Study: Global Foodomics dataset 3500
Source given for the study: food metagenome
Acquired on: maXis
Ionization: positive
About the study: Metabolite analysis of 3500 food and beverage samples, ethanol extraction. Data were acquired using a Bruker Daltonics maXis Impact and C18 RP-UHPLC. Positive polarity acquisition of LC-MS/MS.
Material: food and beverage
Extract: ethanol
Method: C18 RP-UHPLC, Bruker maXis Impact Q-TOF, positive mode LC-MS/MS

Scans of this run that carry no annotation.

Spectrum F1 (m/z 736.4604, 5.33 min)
| m/z | rel. int. |
|---|---|
| 133.088 | 100 |
| 177.115 | 49 |
| 89.062 | 47 |
| 124.083 | 38 |
| 102.070 | 32 |
| 146.096 | 25 |
| 155.101 | 14 |
| 144.079 | 13 |
| 221.142 | 13 |
| 87.046 | 11 |
| 80.056 | 10 |
| 168.110 | 9 |
| 73.030 | 8 |
| 166.092 | 8 |
| 134.092 | 7 |
| 117.093 | 7 |
| 131.072 | 6 |
| 199.128 | 6 |
| 175.098 | 5 |
| 188.106 | 4 |
| 111.075 | 4 |
| 178.118 | 4 |

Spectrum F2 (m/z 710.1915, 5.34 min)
| m/z | rel. int. |
|---|---|
| 133.088 | 100 |
| 89.061 | 49 |
| 124.082 | 43 |
| 177.115 | 39 |
| 102.070 | 37 |
| 146.095 | 21 |
| 80.056 | 17 |
| 155.102 | 12 |
| 87.046 | 11 |
| 221.143 | 10 |
| 117.020 | 9 |
| 168.109 | 8 |
| 73.031 | 7 |
| 175.099 | 7 |
| 131.072 | 7 |
| 123.056 | 5 |
| 117.093 | 5 |
| 134.091 | 5 |
| 113.062 | 4 |

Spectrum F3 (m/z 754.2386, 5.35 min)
| m/z | rel. int. |
|---|---|
| 133.091 | 100 |
| 89.064 | 47 |
| 177.119 | 43 |
| 124.086 | 41 |
| 102.072 | 36 |
| 146.100 | 25 |
| 155.106 | 16 |
| 80.058 | 14 |
| 87.048 | 12 |
| 221.148 | 11 |
| 168.114 | 8 |
| 73.032 | 7 |
| 131.075 | 7 |
| 117.096 | 6 |
| 134.095 | 6 |
| 175.104 | 5 |
| 199.134 | 5 |
| 113.065 | 4 |
| 178.123 | 4 |

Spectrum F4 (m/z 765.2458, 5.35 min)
| m/z | rel. int. |
|---|---|
| 133.092 | 100 |
| 177.120 | 44 |
| 89.064 | 43 |
| 124.086 | 42 |
| 102.072 | 31 |
| 146.100 | 27 |
| 155.106 | 17 |
| 221.148 | 11 |
| 87.048 | 10 |
| 80.058 | 10 |
| 168.114 | 8 |
| 131.076 | 6 |
| 117.096 | 6 |
| 134.095 | 6 |
| 73.033 | 6 |
| 175.103 | 6 |
| 199.134 | 6 |
| 144.083 | 5 |
| 113.064 | 4 |

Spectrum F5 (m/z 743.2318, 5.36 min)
| m/z | rel. int. |
|---|---|
| 133.091 | 100 |
| 89.064 | 51 |
| 124.086 | 40 |
| 177.120 | 38 |
| 102.072 | 35 |
| 146.100 | 23 |
| 155.105 | 17 |
| 80.058 | 13 |
| 87.048 | 11 |
| 221.147 | 9 |
| 73.032 | 8 |
| 117.096 | 7 |
| 131.076 | 7 |
| 168.113 | 7 |
| 134.094 | 5 |
| 175.104 | 5 |
| 199.134 | 5 |

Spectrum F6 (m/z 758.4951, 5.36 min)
| m/z | rel. int. |
|---|---|
| 133.091 | 100 |
| 89.064 | 47 |
| 177.119 | 43 |
| 124.086 | 41 |
| 102.072 | 31 |
| 146.100 | 26 |
| 155.106 | 15 |
| 221.148 | 13 |
| 80.058 | 11 |
| 87.049 | 11 |
| 168.114 | 10 |
| 144.083 | 9 |
| 73.032 | 9 |
| 117.096 | 8 |
| 131.075 | 7 |
| 134.095 | 6 |
| 199.134 | 6 |
| 166.097 | 6 |
| 175.103 | 5 |
| 113.064 | 5 |
| 178.123 | 5 |
| 190.129 | 4 |

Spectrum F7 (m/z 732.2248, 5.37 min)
| m/z | rel. int. |
|---|---|
| 133.091 | 100 |
| 89.064 | 61 |
| 124.086 | 48 |
| 177.120 | 39 |
| 146.100 | 36 |
| 102.072 | 35 |
| 87.048 | 19 |
| 117.023 | 18 |
| 80.059 | 16 |
| 155.105 | 15 |
| 73.033 | 10 |
| 168.113 | 9 |
| 134.094 | 8 |
| 144.082 | 6 |
| 58.046 | 5 |
| 123.061 | 5 |
| 131.076 | 5 |
| 159.108 | 5 |
| 175.100 | 5 |
| 221.148 | 5 |
| 113.063 | 5 |
| 111.079 | 4 |

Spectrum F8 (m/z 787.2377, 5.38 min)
| m/z | rel. int. |
|---|---|
| 133.088 | 100 |
| 89.061 | 43 |
| 177.115 | 42 |
| 124.083 | 39 |
| 102.069 | 31 |
| 146.096 | 25 |
| 155.102 | 15 |
| 221.142 | 11 |
| 87.046 | 11 |
| 80.056 | 9 |
| 168.109 | 8 |
| 73.030 | 7 |
| 131.072 | 6 |
| 117.093 | 6 |
| 134.091 | 6 |
| 175.099 | 6 |
| 199.128 | 5 |

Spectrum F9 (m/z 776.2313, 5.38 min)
| m/z | rel. int. |
|---|---|
| 133.088 | 100 |
| 89.061 | 44 |
| 124.083 | 43 |
| 177.115 | 41 |
| 102.069 | 34 |
| 146.096 | 25 |
| 155.101 | 17 |
| 80.056 | 11 |
| 221.142 | 11 |
| 87.046 | 10 |
| 168.110 | 9 |
| 131.072 | 8 |
| 117.093 | 7 |
| 134.091 | 7 |
| 199.128 | 6 |
| 73.031 | 6 |
| 175.099 | 5 |
| 111.074 | 4 |
| 113.061 | 4 |
| 115.077 | 4 |

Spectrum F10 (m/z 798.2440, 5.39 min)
| m/z | rel. int. |
|---|---|
| 133.088 | 100 |
| 177.115 | 48 |
| 124.083 | 42 |
| 89.061 | 41 |
| 102.069 | 29 |
| 146.096 | 26 |
| 155.101 | 17 |
| 221.141 | 11 |
| 87.046 | 10 |
| 80.056 | 8 |
| 168.109 | 8 |
| 131.072 | 7 |
| 117.093 | 7 |
| 134.091 | 6 |
| 175.098 | 6 |
| 199.128 | 6 |
| 73.030 | 6 |
| 144.079 | 4 |
| 190.123 | 4 |
| 113.061 | 4 |

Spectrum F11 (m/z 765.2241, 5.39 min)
| m/z | rel. int. |
|---|---|
| 133.088 | 100 |
| 124.083 | 52 |
| 89.061 | 46 |
| 102.069 | 39 |
| 177.114 | 37 |
| 146.096 | 31 |
| 155.101 | 17 |
| 80.056 | 12 |
| 87.046 | 12 |
| 221.141 | 10 |
| 131.073 | 9 |
| 190.122 | 7 |
| 175.100 | 6 |
| 134.092 | 6 |
| 168.111 | 6 |
| 117.093 | 6 |
| 73.031 | 6 |
| 117.019 | 5 |
| 199.129 | 5 |
| 123.057 | 4 |

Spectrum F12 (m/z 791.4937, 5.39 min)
| m/z | rel. int. |
|---|---|
| 133.088 | 100 |
| 89.061 | 47 |
| 124.082 | 43 |
| 177.114 | 41 |
| 102.069 | 31 |
| 146.096 | 26 |
| 155.102 | 15 |
| 221.142 | 13 |
| 87.046 | 11 |
| 80.056 | 10 |
| 134.091 | 9 |
| 168.109 | 8 |
| 144.078 | 8 |
| 131.071 | 7 |
| 117.093 | 7 |
| 175.098 | 6 |
| 199.129 | 6 |
| 166.092 | 6 |
| 73.030 | 5 |
| 178.118 | 5 |
| 113.061 | 5 |

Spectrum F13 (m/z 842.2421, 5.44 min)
| m/z | rel. int. |
|---|---|
| 133.083 | 100 |
| 177.109 | 45 |
| 124.078 | 41 |
| 89.058 | 39 |
| 102.066 | 32 |
| 146.091 | 28 |
| 155.096 | 16 |
| 221.135 | 13 |
| 87.043 | 11 |
| 168.103 | 10 |
| 80.053 | 9 |
| 117.089 | 7 |
| 134.087 | 7 |
| 131.067 | 7 |
| 175.092 | 7 |
| 199.121 | 6 |

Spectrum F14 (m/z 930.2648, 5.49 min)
| m/z | rel. int. |
|---|---|
| 133.079 | 100 |
| 177.103 | 50 |
| 89.056 | 42 |
| 124.074 | 30 |
| 146.086 | 25 |
| 102.063 | 22 |
| 221.127 | 16 |
| 155.092 | 15 |
| 87.040 | 10 |
| 168.098 | 10 |
| 175.087 | 8 |
| 131.064 | 8 |
| 117.085 | 8 |
| 144.070 | 8 |
| 166.082 | 7 |
| 199.115 | 7 |
| 134.083 | 7 |
| 123.049 | 7 |
| 80.051 | 5 |
| 188.094 | 5 |
| 265.151 | 5 |
| 190.111 | 5 |

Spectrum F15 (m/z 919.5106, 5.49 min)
| m/z | rel. int. |
|---|---|
| 133.079 | 100 |
| 177.103 | 48 |
| 89.056 | 40 |
| 124.074 | 34 |
| 146.087 | 26 |
| 102.063 | 23 |
| 155.092 | 16 |
| 221.127 | 15 |
| 168.098 | 11 |
| 87.040 | 11 |
| 131.064 | 10 |
| 175.088 | 9 |
| 117.085 | 9 |
| 199.115 | 7 |
| 166.082 | 7 |
| 80.051 | 6 |
| 134.083 | 6 |
| 190.110 | 6 |
| 144.070 | 6 |
| 265.150 | 5 |
| 113.053 | 4 |
| 123.050 | 4 |

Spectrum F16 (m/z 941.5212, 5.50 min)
| m/z | rel. int. |
|---|---|
| 133.079 | 100 |
| 177.103 | 52 |
| 89.056 | 41 |
| 124.074 | 31 |
| 146.087 | 29 |
| 102.063 | 20 |
| 221.127 | 17 |
| 155.092 | 14 |
| 87.040 | 12 |
| 168.099 | 9 |
| 131.064 | 9 |
| 199.116 | 9 |
| 166.082 | 8 |
| 175.087 | 7 |
| 144.070 | 7 |
| 117.085 | 7 |
| 190.111 | 6 |
| 123.049 | 6 |
| 265.151 | 6 |
| 134.082 | 6 |
| 113.054 | 5 |
| 80.051 | 5 |

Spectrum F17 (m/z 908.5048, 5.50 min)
| m/z | rel. int. |
|---|---|
| 133.079 | 100 |
| 177.103 | 53 |
| 89.056 | 44 |
| 124.074 | 36 |
| 146.087 | 28 |
| 102.062 | 25 |
| 221.128 | 16 |
| 155.092 | 15 |
| 168.099 | 10 |
| 117.084 | 10 |
| 131.064 | 10 |
| 166.082 | 10 |
| 199.117 | 9 |
| 123.049 | 8 |
| 134.081 | 8 |
| 144.070 | 7 |
| 87.039 | 7 |
| 175.086 | 7 |
| 80.052 | 6 |
| 190.112 | 6 |
| 159.094 | 5 |
| 178.108 | 5 |

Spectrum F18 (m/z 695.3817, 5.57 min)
| m/z | rel. int. |
|---|---|
| 133.078 | 100 |
| 89.055 | 51 |
| 124.073 | 42 |
| 177.102 | 42 |
| 102.062 | 35 |
| 146.085 | 25 |
| 73.025 | 14 |
| 80.050 | 14 |
| 87.039 | 13 |
| 155.090 | 12 |
| 221.126 | 12 |
| 144.068 | 12 |
| 123.048 | 9 |
| 168.097 | 9 |
| 166.080 | 8 |
| 131.062 | 7 |
| 117.084 | 6 |
| 134.081 | 6 |
| 175.085 | 5 |
| 188.093 | 5 |
| 199.114 | 5 |
| 190.109 | 5 |

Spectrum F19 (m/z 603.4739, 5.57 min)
| m/z | rel. int. |
|---|---|
| 133.078 | 100 |
| 89.055 | 64 |
| 124.073 | 54 |
| 102.062 | 48 |
| 177.102 | 42 |
| 146.085 | 26 |
| 80.050 | 17 |
| 73.025 | 17 |
| 87.040 | 16 |
| 155.090 | 12 |
| 221.125 | 11 |
| 144.069 | 10 |
| 168.098 | 7 |
| 166.081 | 7 |
| 123.047 | 7 |
| 131.061 | 7 |
| 58.041 | 6 |
| 134.081 | 6 |
| 117.085 | 6 |
| 111.066 | 5 |
| 175.086 | 5 |

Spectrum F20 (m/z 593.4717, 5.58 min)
| m/z | rel. int. |
|---|---|
| 133.078 | 100 |
| 89.055 | 56 |
| 124.074 | 50 |
| 102.062 | 42 |
| 177.102 | 42 |
| 146.085 | 26 |
| 73.025 | 19 |
| 80.050 | 17 |
| 87.039 | 14 |
| 155.090 | 12 |
| 144.069 | 10 |
| 221.125 | 9 |
| 168.097 | 7 |
| 134.082 | 6 |
| 58.040 | 6 |
| 131.062 | 6 |
| 117.085 | 5 |
| 166.080 | 5 |
| 111.067 | 5 |
| 123.048 | 5 |
| 175.084 | 4 |

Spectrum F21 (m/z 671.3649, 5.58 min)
| m/z | rel. int. |
|---|---|
| 133.078 | 100 |
| 89.055 | 54 |
| 124.074 | 48 |
| 177.102 | 43 |
| 102.062 | 38 |
| 146.085 | 26 |
| 123.048 | 19 |
| 80.051 | 17 |
| 144.068 | 17 |
| 87.040 | 16 |
| 155.090 | 14 |
| 73.025 | 13 |
| 166.081 | 12 |
| 221.124 | 11 |
| 188.092 | 11 |
| 131.062 | 8 |
| 117.083 | 7 |
| 175.085 | 7 |
| 134.082 | 7 |
| 168.096 | 6 |
| 190.108 | 6 |
| 199.114 | 5 |

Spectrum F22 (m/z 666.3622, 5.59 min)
| m/z | rel. int. |
|---|---|
| 133.078 | 100 |
| 177.101 | 53 |
| 89.055 | 48 |
| 124.073 | 46 |
| 123.048 | 41 |
| 102.062 | 29 |
| 146.085 | 28 |
| 144.069 | 19 |
| 166.079 | 18 |
| 80.050 | 14 |
| 221.125 | 14 |
| 155.090 | 13 |
| 87.040 | 13 |
| 168.097 | 11 |
| 188.092 | 10 |
| 73.024 | 9 |
| 117.084 | 7 |
| 190.109 | 7 |
| 134.081 | 6 |
| 131.061 | 6 |
| 210.105 | 6 |
| 200.093 | 6 |

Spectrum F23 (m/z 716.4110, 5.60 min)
| m/z | rel. int. |
|---|---|
| 133.081 | 100 |
| 89.057 | 42 |
| 124.077 | 41 |
| 177.106 | 41 |
| 102.064 | 32 |
| 146.089 | 23 |
| 155.095 | 13 |
| 144.072 | 12 |
| 73.027 | 12 |
| 221.130 | 11 |
| 123.051 | 10 |
| 166.085 | 10 |
| 87.042 | 9 |
| 168.101 | 9 |
| 80.052 | 9 |
| 188.097 | 7 |
| 117.087 | 7 |
| 190.113 | 5 |
| 131.065 | 5 |
| 199.118 | 5 |
| 210.109 | 5 |
| 175.091 | 5 |

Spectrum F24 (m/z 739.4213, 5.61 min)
| m/z | rel. int. |
|---|---|
| 133.082 | 100 |
| 177.106 | 45 |
| 89.057 | 41 |
| 124.077 | 41 |
| 102.064 | 38 |
| 146.089 | 32 |
| 144.072 | 18 |
| 123.051 | 17 |
| 221.131 | 15 |
| 80.052 | 15 |
| 155.094 | 13 |
| 166.084 | 13 |
| 73.027 | 13 |
| 87.042 | 12 |
| 168.101 | 11 |
| 188.097 | 9 |
| 117.088 | 8 |
| 131.065 | 7 |
| 199.118 | 7 |
| 175.091 | 7 |
| 134.085 | 6 |
| 190.114 | 5 |

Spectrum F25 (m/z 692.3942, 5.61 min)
| m/z | rel. int. |
|---|---|
| 133.081 | 100 |
| 177.106 | 58 |
| 89.057 | 51 |
| 124.076 | 45 |
| 102.065 | 38 |
| 123.051 | 32 |
| 146.089 | 26 |
| 144.072 | 23 |
| 221.132 | 18 |
| 80.052 | 15 |
| 166.084 | 13 |
| 155.094 | 12 |
| 87.042 | 11 |
| 188.097 | 10 |
| 210.109 | 9 |
| 73.027 | 9 |
| 184.068 | 8 |
| 168.100 | 8 |
| 232.123 | 7 |
| 117.087 | 7 |
| 175.092 | 6 |
| 113.057 | 6 |

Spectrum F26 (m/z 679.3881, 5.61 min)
| m/z | rel. int. |
|---|---|
| 133.081 | 100 |
| 177.107 | 63 |
| 124.077 | 45 |
| 89.057 | 43 |
| 146.088 | 36 |
| 123.052 | 34 |
| 102.065 | 29 |
| 144.073 | 23 |
| 221.131 | 21 |
| 166.084 | 20 |
| 188.097 | 14 |
| 155.093 | 13 |
| 168.103 | 13 |
| 87.042 | 12 |
| 80.053 | 10 |
| 73.027 | 10 |
| 131.064 | 9 |
| 175.088 | 8 |
| 210.110 | 7 |
| 117.086 | 7 |
| 232.122 | 7 |
| 190.114 | 6 |

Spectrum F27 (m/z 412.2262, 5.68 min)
| m/z | rel. int. |
|---|---|
| 163.109 | 100 |
| 219.171 | 48 |
| 164.112 | 11 |
| 107.047 | 10 |
| 220.173 | 6 |
| 147.076 | 6 |
| 246.975 | 5 |
| 412.230 | 4 |

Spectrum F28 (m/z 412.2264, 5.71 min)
| m/z | rel. int. |
|---|---|
| 163.109 | 100 |
| 219.169 | 21 |
| 123.054 | 11 |
| 165.125 | 10 |
| 147.078 | 7 |
| 130.999 | 7 |
| 220.171 | 6 |
| 247.095 | 5 |
| 167.018 | 5 |
| 107.049 | 5 |

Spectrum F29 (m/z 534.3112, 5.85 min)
| m/z | rel. int. |
|---|---|
| 184.071 | 100 |
| 534.311 | 22 |
| 104.106 | 20 |
| 518.312 | 13 |
| 133.084 | 6 |
| 185.075 | 5 |
| 86.095 | 5 |
| 123.054 | 5 |
| 124.997 | 4 |

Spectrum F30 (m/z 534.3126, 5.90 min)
| m/z | rel. int. |
|---|---|
| 184.071 | 100 |
| 534.311 | 20 |
| 104.105 | 19 |
| 123.053 | 6 |
| 185.075 | 6 |
| 133.083 | 5 |

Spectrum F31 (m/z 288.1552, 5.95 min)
| m/z | rel. int. |
|---|---|
| 135.042 | 100 |
| 288.153 | 39 |
| 138.089 | 21 |
| 201.048 | 16 |
| 136.046 | 7 |
| 161.057 | 5 |
| 131.047 | 5 |
| 153.109 | 5 |
| 143.048 | 4 |
| 171.042 | 4 |

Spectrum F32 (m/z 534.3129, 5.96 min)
| m/z | rel. int. |
|---|---|
| 184.070 | 100 |
| 534.309 | 20 |
| 104.106 | 13 |
| 123.053 | 6 |
| 185.071 | 5 |
| 133.087 | 4 |

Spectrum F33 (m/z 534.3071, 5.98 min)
| m/z | rel. int. |
|---|---|
| 184.069 | 100 |
| 104.106 | 18 |
| 534.305 | 14 |
| 520.327 | 13 |
| 133.084 | 11 |
| 185.074 | 10 |
| 123.054 | 9 |
| 124.999 | 8 |
| 177.109 | 8 |
| 89.057 | 6 |
| 102.067 | 5 |

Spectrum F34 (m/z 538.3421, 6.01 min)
| m/z | rel. int. |
|---|---|
| 184.071 | 100 |
| 520.335 | 30 |
| 104.106 | 26 |
| 124.998 | 11 |
| 536.327 | 7 |
| 133.084 | 7 |
| 80.057 | 6 |
| 415.166 | 6 |
| 123.053 | 5 |
| 521.333 | 5 |

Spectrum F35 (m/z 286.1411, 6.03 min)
| m/z | rel. int. |
|---|---|
| 201.052 | 100 |
| 135.042 | 32 |
| 143.047 | 25 |
| 115.053 | 21 |
| 171.043 | 20 |
| 286.140 | 14 |
| 202.056 | 12 |
| 173.059 | 10 |
| 159.042 | 6 |

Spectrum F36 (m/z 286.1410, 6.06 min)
| m/z | rel. int. |
|---|---|
| 201.052 | 100 |
| 135.042 | 46 |
| 115.053 | 32 |
| 171.042 | 21 |
| 143.048 | 13 |
| 286.140 | 13 |
| 173.061 | 12 |
| 202.057 | 8 |
| 117.072 | 5 |

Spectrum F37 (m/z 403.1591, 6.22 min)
| m/z | rel. int. |
|---|---|
| 239.104 | 100 |
| 281.115 | 91 |
| 113.962 | 13 |
| 240.111 | 13 |
| 282.122 | 11 |
| 123.052 | 10 |
| 259.133 | 7 |
| 311.159 | 7 |
| 131.968 | 6 |
| 283.119 | 6 |
| 257.119 | 6 |
| 341.122 | 5 |

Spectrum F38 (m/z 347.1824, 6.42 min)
| m/z | rel. int. |
|---|---|
| 179.069 | 100 |
| 221.078 | 63 |
| 190.949 | 23 |
| 172.941 | 22 |
| 154.929 | 18 |
| 136.919 | 13 |
| 180.069 | 11 |
| 208.963 | 9 |
| 151.074 | 6 |
| 222.080 | 4 |

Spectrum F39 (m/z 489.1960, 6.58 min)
| m/z | rel. int. |
|---|---|
| 367.148 | 100 |
| 325.138 | 75 |
| 246.974 | 26 |
| 283.128 | 21 |
| 368.155 | 19 |
| 415.160 | 17 |
| 149.011 | 15 |
| 326.141 | 12 |
| 397.148 | 8 |
| 167.023 | 5 |
| 327.144 | 5 |
| 248.974 | 5 |
| 283.088 | 5 |
| 284.130 | 5 |
| 489.195 | 5 |
| 264.979 | 4 |

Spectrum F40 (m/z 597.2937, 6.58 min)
| m/z | rel. int. |
|---|---|
| 337.270 | 100 |
| 338.272 | 30 |
| 155.010 | 16 |
| 133.084 | 12 |
| 109.099 | 8 |
| 155.068 | 6 |
| 173.016 | 6 |
| 261.034 | 6 |
| 311.125 | 5 |
| 123.115 | 5 |
| 98.985 | 4 |

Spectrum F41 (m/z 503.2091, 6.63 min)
| m/z | rel. int. |
|---|---|
| 381.164 | 100 |
| 339.154 | 43 |
| 382.169 | 30 |
| 297.146 | 15 |
| 340.156 | 11 |
| 298.147 | 4 |

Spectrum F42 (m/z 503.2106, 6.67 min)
| m/z | rel. int. |
|---|---|
| 381.164 | 100 |
| 339.155 | 49 |
| 382.169 | 27 |
| 297.144 | 22 |
| 340.158 | 12 |
| 383.169 | 5 |
| 298.144 | 4 |

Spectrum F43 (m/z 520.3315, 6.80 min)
| m/z | rel. int. |
|---|---|
| 184.070 | 100 |
| 520.333 | 24 |
| 104.105 | 19 |
| 502.318 | 5 |
| 185.071 | 5 |
| 124.998 | 5 |
| 337.267 | 4 |

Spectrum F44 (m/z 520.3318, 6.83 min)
| m/z | rel. int. |
|---|---|
| 184.071 | 100 |
| 104.106 | 21 |
| 520.333 | 17 |
| 185.074 | 7 |
| 124.998 | 7 |
| 502.324 | 4 |

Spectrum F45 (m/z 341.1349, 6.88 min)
| m/z | rel. int. |
|---|---|
| 299.124 | 100 |
| 341.138 | 22 |
| 284.101 | 17 |
| 300.126 | 16 |

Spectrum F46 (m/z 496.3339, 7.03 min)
| m/z | rel. int. |
|---|---|
| 184.071 | 100 |
| 104.106 | 27 |
| 496.335 | 18 |
| 185.076 | 9 |
| 369.158 | 8 |
| 125.001 | 7 |
| 123.057 | 6 |

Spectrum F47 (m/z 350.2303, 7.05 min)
| m/z | rel. int. |
|---|---|
| 207.100 | 100 |
| 165.089 | 60 |
| 208.103 | 13 |
| 147.079 | 8 |
| 166.093 | 6 |

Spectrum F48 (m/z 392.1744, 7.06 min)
| m/z | rel. int. |
|---|---|
| 207.100 | 100 |
| 165.090 | 39 |
| 208.104 | 16 |
| 147.078 | 7 |
| 154.929 | 5 |
| 190.953 | 5 |
| 166.093 | 5 |
| 172.942 | 4 |
| 155.068 | 4 |

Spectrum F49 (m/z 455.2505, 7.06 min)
| m/z | rel. int. |
|---|---|
| 123.054 | 100 |
| 369.158 | 54 |
| 190.951 | 35 |
| 172.942 | 24 |
| 387.169 | 23 |
| 154.931 | 19 |
| 136.921 | 18 |
| 351.148 | 9 |
| 124.056 | 9 |
| 208.961 | 8 |
| 370.163 | 8 |
| 333.140 | 7 |
| 155.070 | 5 |
| 405.180 | 5 |

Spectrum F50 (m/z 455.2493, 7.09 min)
| m/z | rel. int. |
|---|---|
| 369.158 | 100 |
| 190.951 | 43 |
| 172.940 | 43 |
| 154.930 | 38 |
| 123.055 | 29 |
| 387.167 | 28 |
| 136.920 | 28 |
| 351.148 | 21 |
| 208.963 | 15 |
| 370.165 | 11 |
| 155.068 | 8 |
| 388.173 | 8 |
| 333.139 | 7 |
| 371.153 | 7 |
| 133.102 | 5 |

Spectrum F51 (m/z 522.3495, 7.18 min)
| m/z | rel. int. |
|---|---|
| 184.071 | 100 |
| 522.351 | 22 |
| 104.106 | 20 |
| 185.074 | 7 |
| 504.339 | 6 |
| 124.998 | 5 |
| 339.286 | 5 |
| 86.096 | 4 |

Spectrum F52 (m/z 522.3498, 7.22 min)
| m/z | rel. int. |
|---|---|
| 184.071 | 100 |
| 104.106 | 26 |
| 522.350 | 15 |
| 124.996 | 12 |
| 504.337 | 9 |
| 339.288 | 7 |
| 339.155 | 6 |
| 185.072 | 6 |
| 258.104 | 6 |
| 123.053 | 5 |
| 445.205 | 5 |

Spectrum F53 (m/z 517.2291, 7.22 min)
| m/z | rel. int. |
|---|---|
| 246.976 | 100 |
| 425.180 | 60 |
| 443.193 | 56 |
| 228.966 | 27 |
| 369.160 | 19 |
| 167.020 | 18 |
| 444.198 | 15 |
| 130.999 | 12 |
| 184.072 | 11 |
| 426.188 | 11 |
| 149.012 | 10 |
| 264.988 | 9 |
| 339.155 | 9 |
| 427.178 | 8 |
| 247.976 | 6 |
| 124.997 | 5 |
| 207.105 | 5 |
| 133.101 | 5 |
| 461.204 | 5 |

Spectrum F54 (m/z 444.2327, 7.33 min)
| m/z | rel. int. |
|---|---|
| 207.099 | 100 |
| 149.093 | 42 |
| 165.089 | 25 |
| 208.102 | 17 |
| 249.109 | 8 |

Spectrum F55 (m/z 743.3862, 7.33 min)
| m/z | rel. int. |
|---|---|
| 483.362 | 100 |
| 484.364 | 35 |
| 189.107 | 16 |
| 227.124 | 12 |
| 184.072 | 11 |
| 125.095 | 9 |
| 239.232 | 6 |
| 313.266 | 6 |
| 485.366 | 6 |
| 155.069 | 5 |
| 171.100 | 5 |

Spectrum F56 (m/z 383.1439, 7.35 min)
| m/z | rel. int. |
|---|---|
| 299.124 | 100 |
| 341.134 | 56 |
| 300.127 | 19 |
| 383.146 | 14 |
| 342.136 | 9 |
| 284.101 | 7 |

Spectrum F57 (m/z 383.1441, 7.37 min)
| m/z | rel. int. |
|---|---|
| 299.124 | 100 |
| 341.134 | 47 |
| 300.128 | 18 |
| 383.143 | 15 |
| 297.146 | 7 |
| 339.155 | 6 |
| 284.101 | 5 |

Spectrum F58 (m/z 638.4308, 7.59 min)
| m/z | rel. int. |
|---|---|
| 184.071 | 100 |
| 638.430 | 8 |
| 185.074 | 6 |
| 292.230 | 5 |
| 133.084 | 4 |
| 177.105 | 4 |

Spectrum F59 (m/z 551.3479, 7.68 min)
| m/z | rel. int. |
|---|---|
| 551.349 | 100 |
| 549.306 | 4 |
| 184.068 | 4 |
| 109.100 | 4 |
| 123.054 | 4 |
| 133.086 | 4 |

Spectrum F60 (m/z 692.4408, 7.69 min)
| m/z | rel. int. |
|---|---|
| 184.070 | 100 |
| 185.074 | 13 |
| 692.447 | 10 |
| 133.084 | 8 |
| 155.069 | 7 |
| 177.107 | 6 |
| 123.054 | 5 |

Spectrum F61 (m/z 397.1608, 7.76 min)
| m/z | rel. int. |
|---|---|
| 313.140 | 100 |
| 355.149 | 52 |
| 314.143 | 23 |
| 397.163 | 18 |
| 356.151 | 13 |
| 155.071 | 10 |
| 298.122 | 8 |
| 295.128 | 5 |

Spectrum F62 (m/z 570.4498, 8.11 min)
| m/z | rel. int. |
|---|---|
| 133.085 | 100 |
| 371.222 | 53 |
| 89.058 | 40 |
| 177.110 | 35 |
| 372.225 | 14 |
| 221.134 | 8 |
| 327.195 | 6 |
| 283.168 | 6 |
| 265.162 | 6 |

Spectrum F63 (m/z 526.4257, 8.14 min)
| m/z | rel. int. |
|---|---|
| 133.084 | 100 |
| 327.196 | 65 |
| 89.059 | 44 |
| 177.111 | 27 |
| 328.201 | 13 |
| 523.596 | 11 |
| 134.084 | 8 |
| 178.113 | 7 |
| 239.149 | 6 |
